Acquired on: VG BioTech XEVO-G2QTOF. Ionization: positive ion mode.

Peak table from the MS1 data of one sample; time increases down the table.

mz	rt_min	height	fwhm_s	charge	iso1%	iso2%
293.214	6.67	2.9e2	2	-	-	-
128.951	6.67	2.0e2	5	-	-	-
535.248	6.67	1.5e2	4	-	-	-
149.929	6.68	1.2e2	7	-	-	-
171.993	6.69	1.5e2	7	-	-	-
171.135	6.69	1.1e2	3	-	-	-
525.208	6.70	1.9e2	2	-	-	-
148.059	6.70	1.6e2	2	-	-	-
195.993	6.70	1.5e2	9	-	-	-
139.113	6.70	1.5e2	1	-	-	-
184.982	6.70	2.9e2	5	-	-	-
158.001	6.70	1.9e2	1	-	-	-
197.150	6.70	1.8e2	6	-	-	-
401.221	6.70	1.8e2	1	-	-	-
467.242	6.70	1.8e2	1	-	-	-
90.507	6.70	1.5e2	6	-	-	-
147.930	6.70	1.5e2	3	-	-	-
199.990	6.70	1.5e2	2	-	-	-
211.168	6.70	1.2e2	1	-	-	-
154.989	6.71	1.5e2	2	-	-	-
171.140	6.72	1.2e2	3	-	-	-
495.198	6.74	2.3e2	4	-	-	-
139.112	6.74	1.1e2	2	-	-	-
541.220	6.75	2.5e2	3	-	-	-
223.985	6.75	1.4e2	4	-	-	-
113.018	6.75	1.6e2	3	-	-	-
111.524	6.75	1.6e2	3	-	-	-
91.501	6.75	1.6e2	4	-	-	-
293.215	6.75	1.5e2	4	-	-	-
523.217	6.75	1.4e2	2	-	-	-
130.967	6.76	3.4e2	4	-	-	-
223.989	6.76	1.5e2	2	-	-	-
541.238	6.76	1.2e2	2	-	-	-
349.175	6.76	1.1e2	2	-	-	-
510.186	6.76	2.4e2	2	-	-	-
169.981	6.76	1.6e2	3	-	-	-
223.170	6.76	1.4e2	4	-	-	-
527.183	6.76	3.5e2	1	-	-	-
224.165	6.76	2.3e2	1	-	-	-
586.275	6.77	1.7e2	2	-	-	-
